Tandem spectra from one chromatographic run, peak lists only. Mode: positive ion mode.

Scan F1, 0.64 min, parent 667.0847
244.079,10.6
540.005,5.9
622.030,100.0
623.033,18.6
624.038,4.6

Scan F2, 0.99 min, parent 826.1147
188.070,24.9
203.053,5.3
205.096,15.2
622.030,100.0
623.023,7.6
624.032,3.6

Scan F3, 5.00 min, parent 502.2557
104.108,23.7
125.000,10.8
184.073,100.0
185.076,6.2
258.110,4.6
484.242,4.8
502.255,17.6

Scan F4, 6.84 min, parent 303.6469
86.098,13.5
91.053,4.1
104.107,27.5
112.991,23.0
118.922,5.4
125.001,22.9
130.026,5.2
131.000,27.5
136.930,12.3
139.030,13.5
145.104,5.1
148.037,5.8
149.013,10.4
154.940,14.4
162.946,6.4
167.045,5.4
172.952,15.0
180.958,15.5
181.023,4.5
184.072,100.0
185.075,4.4
190.962,15.3
192.959,7.4
198.969,19.4
210.966,11.6
215.056,4.8
216.978,36.9
228.978,16.3
240.102,6.5
244.022,4.4
246.987,4.8
258.039,6.3

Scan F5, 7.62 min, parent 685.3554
155.008,3.5
159.066,3.8
184.074,20.0
267.265,5.0
341.305,4.8
425.327,100.0
426.329,31.4
427.337,5.5
497.363,2.7
505.350,4.7
629.352,3.8
683.434,26.6

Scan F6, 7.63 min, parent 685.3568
184.072,14.6
267.266,5.0
341.303,4.6
425.328,100.0
426.331,33.0
427.326,5.6
505.350,6.5
629.333,3.0
683.436,33.3

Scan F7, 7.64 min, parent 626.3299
184.073,45.7
185.077,2.8
341.301,3.1
441.319,9.4
442.329,2.0
476.994,3.3
477.994,2.0
478.991,2.7
540.002,2.3
541.010,12.7
559.016,3.7
622.028,6.2
623.032,100.0
624.033,28.4
624.391,2.9

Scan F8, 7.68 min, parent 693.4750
184.073,21.1
185.076,2.2
693.475,100.0

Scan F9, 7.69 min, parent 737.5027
184.074,13.7
341.306,3.3
737.505,100.0

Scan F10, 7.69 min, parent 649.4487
184.073,40.2
185.075,3.3
649.450,100.0

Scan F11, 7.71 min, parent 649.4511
125.000,2.1
184.074,47.7
185.077,2.9
646.408,4.4
647.416,2.2
649.448,100.0

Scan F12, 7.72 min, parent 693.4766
184.072,43.5
463.344,4.6
693.472,100.0

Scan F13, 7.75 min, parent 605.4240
159.066,2.7
184.073,20.8
341.305,2.9
425.325,20.0
465.359,2.3
605.426,100.0

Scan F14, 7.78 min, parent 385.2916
184.072,7.5
324.325,26.9
325.329,11.7
385.292,100.0

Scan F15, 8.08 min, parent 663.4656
184.073,13.4
622.038,1.8
663.465,100.0

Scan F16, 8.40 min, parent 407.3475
86.097,5.3
124.998,6.2
184.073,100.0
185.075,7.2
264.268,39.2
265.271,13.2

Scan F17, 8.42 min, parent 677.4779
133.084,5.6
184.037,2.8
184.073,82.8
185.074,2.8
495.407,10.5
677.482,100.0

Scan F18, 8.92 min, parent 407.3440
86.098,3.3
124.999,13.3
184.073,100.0
185.067,4.4
264.267,52.0
265.270,11.3

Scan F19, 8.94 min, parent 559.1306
223.065,6.3
224.063,3.3
225.057,5.6
264.269,3.1
285.009,2.5
287.009,4.4
299.066,3.3
300.063,2.8
301.060,5.3
355.068,4.5
356.066,2.8
357.069,15.1
559.132,100.0

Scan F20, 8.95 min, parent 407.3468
86.099,5.1
124.998,21.4
184.072,100.0
185.075,8.5
264.268,62.4
265.274,13.4

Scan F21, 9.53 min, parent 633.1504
149.048,2.1
184.074,3.1
223.064,9.8
224.065,4.0
225.043,4.8
226.045,2.1
227.039,4.2
264.270,2.6
285.007,3.6
286.009,2.7
287.009,3.5
299.060,9.3
300.065,7.5
301.058,7.4
302.058,2.1
355.068,10.6
356.034,2.0
356.072,7.8
357.069,16.4
358.071,4.8
359.066,2.6
360.034,2.8
361.022,5.2
371.104,2.3
372.102,2.3
373.097,2.8
375.084,1.9
431.085,3.8
633.150,100.0

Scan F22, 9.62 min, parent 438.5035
184.071,14.3
185.077,5.1
237.061,5.3
264.269,6.5
438.505,100.0

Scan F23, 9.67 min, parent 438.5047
184.072,16.5
438.505,100.0

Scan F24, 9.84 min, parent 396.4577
52.016,5.2
124.998,7.8
184.073,67.3
264.268,43.3
265.275,8.2
396.458,100.0

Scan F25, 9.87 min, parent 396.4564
124.999,10.9
184.073,43.4
228.267,3.2
264.269,25.5
265.268,7.0
396.456,100.0

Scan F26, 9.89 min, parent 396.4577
124.999,5.3
184.073,33.9
264.271,23.1
265.271,3.5
396.457,100.0

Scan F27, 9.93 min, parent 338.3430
86.099,5.3
95.084,5.3
124.999,17.5
184.072,100.0
264.268,85.1
265.273,10.2

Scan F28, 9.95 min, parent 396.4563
125.002,3.7
184.073,34.6
185.070,3.9
264.267,18.3
265.269,3.9
270.316,3.4
396.456,100.0

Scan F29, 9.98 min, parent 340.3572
88.076,11.7
124.999,2.8
184.073,18.1
264.268,10.4
265.273,2.4
270.316,1.4
340.357,100.0

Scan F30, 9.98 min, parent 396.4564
86.094,3.4
125.000,4.4
184.075,33.6
264.267,24.3
265.272,6.2
396.457,100.0

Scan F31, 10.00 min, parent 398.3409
125.000,4.2
184.073,27.4
264.267,11.8
265.274,3.9
396.456,100.0

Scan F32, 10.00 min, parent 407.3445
86.094,4.0
124.999,11.0
184.073,100.0
185.075,7.0
264.268,50.4
265.270,12.0

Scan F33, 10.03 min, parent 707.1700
91.056,1.9
184.074,5.7
223.066,5.4
224.065,4.3
225.055,3.8
226.044,2.9
227.034,1.6
281.050,2.1
285.009,6.1
286.011,2.2
287.006,3.7
299.063,9.0
300.056,2.1
301.060,4.7
355.072,6.6
356.072,7.4
357.069,11.3
358.068,3.1
359.031,5.7
360.028,4.0
361.026,4.5
372.104,2.1
373.099,3.0
375.079,1.4
429.090,1.5
430.084,1.5
431.086,3.2
432.087,1.9
445.129,1.3
605.568,1.2
707.170,100.0

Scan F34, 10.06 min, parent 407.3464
86.096,2.7
124.998,7.7
184.073,100.0
185.079,6.3
264.268,61.1
265.274,10.3

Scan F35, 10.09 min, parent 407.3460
86.096,5.7
124.998,7.1
184.073,100.0
185.076,4.7
264.267,53.8
265.271,12.1

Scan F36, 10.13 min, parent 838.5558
131.085,2.1
145.102,2.7
146.982,2.9
164.008,2.5
184.073,100.0
185.077,7.7
222.088,2.3
240.099,2.2
296.126,2.9
652.601,7.2
653.604,3.0
694.497,4.1
695.505,9.5
696.508,6.6
697.521,29.4
698.523,18.8
699.525,5.2
776.590,8.2
777.594,4.2
804.557,2.0
835.667,8.2
836.670,5.7
838.558,3.7

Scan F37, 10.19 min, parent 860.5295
120.963,8.7
164.008,33.0
184.072,100.0
185.078,4.2
318.108,4.3
489.236,5.0
505.235,3.6
697.517,14.2
717.492,5.5
719.501,53.9
720.501,29.6
721.507,6.5
817.474,21.3
818.478,15.5
819.484,5.4
857.183,6.1
858.489,4.6
860.521,48.3

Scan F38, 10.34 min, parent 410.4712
125.000,4.7
184.074,35.0
185.076,5.2
264.268,13.9
265.269,9.7
410.472,100.0

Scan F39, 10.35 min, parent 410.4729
125.000,5.7
184.074,28.3
185.075,5.2
214.253,3.5
264.268,10.9
265.274,7.1
410.471,100.0

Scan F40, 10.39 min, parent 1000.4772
146.982,6.4
184.071,5.9
289.987,6.4
290.993,5.7
303.981,8.2
305.979,100.0
306.984,15.9
307.986,6.6
531.255,5.5
541.327,5.7
557.127,5.8
674.255,12.3
675.248,8.7
695.502,9.5
835.656,11.3
898.534,6.3
998.473,9.8
1000.482,82.7

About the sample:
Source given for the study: food metagenome
MS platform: maXis
Material: fish
Data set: GFOP - subsets - Qemistree
